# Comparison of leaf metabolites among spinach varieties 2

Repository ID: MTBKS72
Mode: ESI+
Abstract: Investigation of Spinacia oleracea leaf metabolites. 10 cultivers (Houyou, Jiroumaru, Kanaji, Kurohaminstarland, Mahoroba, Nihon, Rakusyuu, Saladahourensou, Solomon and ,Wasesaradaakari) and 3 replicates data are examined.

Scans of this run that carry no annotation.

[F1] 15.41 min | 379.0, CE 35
310.0 / 31
310.9 / 100

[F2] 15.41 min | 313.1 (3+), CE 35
286.4 / 10
292.1 / 10
298.0 / 17
304.1 / 10
388.0 / 18
401.9 / 10
405.6 / 5
410.9 / 29
419.7 / 100
420.4 / 57

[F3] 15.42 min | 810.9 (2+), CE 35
666.2 / 13
680.1 / 42
722.7 / 11
736.6 / 100
737.5 / 12
787.9 / 10
788.7 / 7
793.8 / 8
1164.5 / 14
1221.6 / 8

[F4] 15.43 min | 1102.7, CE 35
485.4 / 30
486.3 / 25
647.4 / 28
648.4 / 26
665.2 / 100
666.3 / 93
892.3 / 14
1044.4 / 23
1083.6 / 11
1084.7 / 46

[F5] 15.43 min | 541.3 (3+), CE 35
491.4 / 7
510.0 / 9
525.9 / 7
680.3 / 3
736.9 / 100

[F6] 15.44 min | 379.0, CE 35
310.0 / 32
311.0 / 100

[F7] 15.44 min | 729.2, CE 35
371.2 / 78
409.4 / 68
467.4 / 100
556.4 / 83
560.7 / 42
604.8 / 45
609.4 / 62
674.4 / 56
694.4 / 62
710.9 / 41

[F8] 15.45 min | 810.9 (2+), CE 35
666.0 / 15
679.9 / 57
680.5 / 41
736.3 / 97
737.0 / 100
788.2 / 35
793.6 / 14
1065.6 / 15
1164.6 / 31
1165.6 / 16

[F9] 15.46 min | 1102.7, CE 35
485.3 / 20
486.3 / 14
647.3 / 27
648.4 / 14
665.4 / 100
666.4 / 56
1043.6 / 15
1044.5 / 12
1083.6 / 19
1084.7 / 29

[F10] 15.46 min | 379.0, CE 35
310.0 / 30
310.9 / 100

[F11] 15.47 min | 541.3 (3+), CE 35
482.0 / 2
491.6 / 21
498.2 / 3
509.9 / 12
525.9 / 10
583.2 / 5
680.1 / 7
680.8 / 3
736.8 / 100
737.5 / 23

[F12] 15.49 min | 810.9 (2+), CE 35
666.0 / 17
680.1 / 76
722.6 / 23
736.4 / 100
737.0 / 67
787.9 / 18
788.5 / 18
793.2 / 14
1164.6 / 27
1165.5 / 14

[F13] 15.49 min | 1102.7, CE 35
485.4 / 16
486.3 / 17
607.4 / 10
647.3 / 28
648.4 / 19
665.3 / 100
666.3 / 78
1044.6 / 21
1083.6 / 11
1084.6 / 31

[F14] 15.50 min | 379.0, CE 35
310.1 / 38
311.1 / 100

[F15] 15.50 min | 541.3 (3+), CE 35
491.6 / 14
497.9 / 6
498.6 / 3
510.0 / 7
519.6 / 2
525.9 / 5
680.2 / 6
736.8 / 100
737.5 / 17

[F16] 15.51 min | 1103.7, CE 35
485.3 / 20
486.4 / 23
487.3 / 25
648.4 / 32
665.2 / 36
666.4 / 100
667.4 / 78
893.6 / 20
1045.5 / 42
1085.5 / 49

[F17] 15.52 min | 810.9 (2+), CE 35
666.2 / 21
679.8 / 41
680.5 / 37
722.6 / 17
736.4 / 100
737.0 / 83
788.1 / 27
793.5 / 11
1164.6 / 28
1165.6 / 15

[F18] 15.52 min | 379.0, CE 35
310.0 / 29
311.0 / 100

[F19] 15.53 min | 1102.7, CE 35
485.3 / 23
486.3 / 20
647.3 / 28
648.4 / 23
665.3 / 100
666.3 / 73
1043.6 / 14
1044.5 / 23
1083.6 / 16
1084.7 / 34

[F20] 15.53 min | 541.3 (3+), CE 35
482.3 / 2
491.6 / 15
498.2 / 3
510.0 / 7
525.8 / 5
583.0 / 3
680.2 / 7
736.3 / 11
737.0 / 100
1222.6 / 2

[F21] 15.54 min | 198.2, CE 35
69.1 / 42
81.1 / 50
83.0 / 100
93.1 / 45
95.0 / 50
97.1 / 93
100.1 / 28
107.1 / 54
111.1 / 38
121.2 / 58

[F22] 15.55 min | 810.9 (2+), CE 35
666.1 / 16
680.1 / 51
722.4 / 9
736.6 / 100
737.5 / 10
788.1 / 17
1065.5 / 8
1164.5 / 16
1165.5 / 10
1221.6 / 8

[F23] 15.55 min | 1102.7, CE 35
485.2 / 22
486.3 / 19
647.3 / 24
648.4 / 17
665.3 / 100
666.3 / 61
892.4 / 10
1044.5 / 22
1083.6 / 15
1084.6 / 38

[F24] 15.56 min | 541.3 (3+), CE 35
474.8 / 3
491.7 / 11
498.1 / 2
509.9 / 5
525.9 / 4
680.2 / 3
736.9 / 100

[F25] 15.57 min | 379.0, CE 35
310.0 / 30
311.0 / 100

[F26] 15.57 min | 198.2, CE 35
69.1 / 55
81.1 / 45
83.0 / 100
93.1 / 48
95.1 / 41
97.1 / 90
107.1 / 58
121.2 / 42
125.2 / 34
128.3 / 36

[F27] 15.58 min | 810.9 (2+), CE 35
666.5 / 8
680.1 / 47
722.6 / 12
736.6 / 100
737.4 / 9
788.1 / 17
793.3 / 9
1164.5 / 17
1165.5 / 12
1221.6 / 7

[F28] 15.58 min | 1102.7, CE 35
485.3 / 15
486.3 / 15
647.4 / 26
648.4 / 28
665.3 / 78
666.3 / 100
893.6 / 11
1044.5 / 35
1084.1 / 16
1084.7 / 39

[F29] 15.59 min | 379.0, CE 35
309.9 / 31
311.0 / 100

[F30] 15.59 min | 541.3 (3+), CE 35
456.3 / 2
491.5 / 12
498.1 / 3
509.9 / 7
526.0 / 6
680.2 / 6
736.4 / 16
737.0 / 100

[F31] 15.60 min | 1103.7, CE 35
485.3 / 16
486.2 / 17
647.3 / 15
648.3 / 41
649.4 / 22
665.3 / 37
666.3 / 100
667.4 / 74
1045.4 / 26
1085.6 / 69

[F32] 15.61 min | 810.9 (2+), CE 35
666.2 / 13
680.1 / 53
722.4 / 8
736.6 / 100
737.4 / 11
788.0 / 16
793.2 / 8
1065.5 / 9
1164.6 / 20
1165.6 / 10

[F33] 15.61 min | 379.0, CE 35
310.1 / 34
311.0 / 100

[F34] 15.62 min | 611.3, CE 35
195.1 / 14
366.3 / 11
397.3 / 45
398.3 / 100
399.3 / 24
437.2 / 16
448.2 / 44
449.2 / 100
450.2 / 23
578.4 / 32

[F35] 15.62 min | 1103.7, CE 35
486.3 / 17
487.3 / 13
647.4 / 18
648.4 / 13
649.3 / 20
665.3 / 49
666.3 / 100
667.3 / 63
1045.4 / 28
1085.6 / 33

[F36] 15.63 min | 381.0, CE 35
312.0 / 31
313.0 / 100

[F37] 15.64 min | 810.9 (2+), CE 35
666.6 / 14
679.9 / 52
680.5 / 42
722.6 / 18
736.3 / 100
737.0 / 89
788.1 / 38
1065.5 / 15
1164.6 / 28
1165.6 / 15

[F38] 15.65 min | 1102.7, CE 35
485.3 / 20
486.4 / 18
647.4 / 27
648.4 / 30
665.3 / 81
666.4 / 100
892.4 / 14
893.5 / 11
1044.5 / 25
1084.6 / 55

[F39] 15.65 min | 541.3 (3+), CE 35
482.0 / 2
491.6 / 14
510.1 / 8
525.8 / 5
680.5 / 3
736.9 / 100

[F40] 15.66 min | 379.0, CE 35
310.1 / 39
311.0 / 100

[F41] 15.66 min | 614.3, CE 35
451.2 / 17
452.4 / 18
539.9 / 18
549.8 / 22
566.3 / 32
573.2 / 13
596.5 / 100
597.5 / 14
600.5 / 35
602.7 / 14

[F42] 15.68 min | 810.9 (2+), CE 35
666.1 / 24
680.1 / 80
722.6 / 26
736.3 / 100
737.0 / 98
788.1 / 26
793.3 / 18
1065.5 / 14
1164.6 / 29
1165.5 / 18

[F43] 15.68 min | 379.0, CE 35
310.0 / 28
311.0 / 100

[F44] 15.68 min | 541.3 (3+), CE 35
491.5 / 10
497.8 / 3
509.9 / 7
526.0 / 4
680.3 / 8
736.9 / 100

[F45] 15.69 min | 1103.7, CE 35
485.4 / 23
486.3 / 24
648.2 / 24
649.3 / 28
665.3 / 46
666.3 / 100
667.3 / 69
893.5 / 19
1045.5 / 54
1085.6 / 54

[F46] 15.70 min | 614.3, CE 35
282.0 / 24
399.3 / 35
400.3 / 20
452.3 / 24
558.3 / 28
566.3 / 74
590.7 / 25
595.2 / 34
596.2 / 100
597.1 / 29

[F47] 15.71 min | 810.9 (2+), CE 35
666.1 / 12
680.1 / 56
723.1 / 8
736.6 / 100
737.4 / 11
788.2 / 20
793.2 / 8
1164.4 / 16
1165.5 / 11
1221.5 / 8

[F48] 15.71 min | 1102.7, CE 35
485.3 / 15
486.2 / 22
607.4 / 14
647.3 / 23
648.4 / 32
665.3 / 92
666.3 / 100
971.5 / 11
1044.6 / 19
1084.5 / 48

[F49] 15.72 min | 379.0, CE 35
310.1 / 37
311.1 / 100

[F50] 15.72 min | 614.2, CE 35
346.3 / 27
450.4 / 36
451.2 / 29
452.3 / 65
565.4 / 31
566.2 / 36
567.0 / 34
582.5 / 29
596.4 / 100
597.2 / 34

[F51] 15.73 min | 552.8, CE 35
324.3 / 100
325.3 / 78
426.2 / 99
439.4 / 54
467.9 / 60
473.9 / 80
481.6 / 61
495.8 / 54
541.1 / 96
541.8 / 69

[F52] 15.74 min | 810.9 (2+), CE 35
666.1 / 11
679.9 / 26
680.5 / 24
722.4 / 8
736.6 / 100
737.5 / 9
788.1 / 17
793.2 / 7
1164.5 / 16
1165.6 / 11

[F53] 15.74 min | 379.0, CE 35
310.0 / 39
311.0 / 100

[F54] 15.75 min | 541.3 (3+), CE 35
491.6 / 9
498.2 / 2
510.0 / 6
526.2 / 4
680.4 / 4
737.0 / 100

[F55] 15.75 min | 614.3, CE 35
370.3 / 22
440.4 / 19
449.0 / 21
452.3 / 30
531.0 / 24
566.3 / 51
567.5 / 28
591.2 / 20
596.6 / 100
605.0 / 22

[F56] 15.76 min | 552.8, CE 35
333.1 / 42
451.7 / 67
473.7 / 100
481.5 / 56
498.5 / 38
504.7 / 35
527.6 / 50
529.4 / 53
541.4 / 40
542.1 / 40

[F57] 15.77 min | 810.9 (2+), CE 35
666.0 / 23
680.1 / 78
722.7 / 26
736.3 / 100
737.0 / 78
788.1 / 33
1065.5 / 11
1164.5 / 24
1165.6 / 16
1221.5 / 10

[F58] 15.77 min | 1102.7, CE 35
485.3 / 23
486.3 / 21
607.4 / 10
647.3 / 33
648.4 / 25
665.3 / 100
666.3 / 82
892.4 / 12
1044.5 / 17
1084.5 / 48

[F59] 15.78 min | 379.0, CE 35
310.0 / 30
311.0 / 100

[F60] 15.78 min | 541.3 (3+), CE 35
491.5 / 8
498.2 / 4
510.1 / 10
526.0 / 5
583.2 / 3
680.5 / 5
737.0 / 100
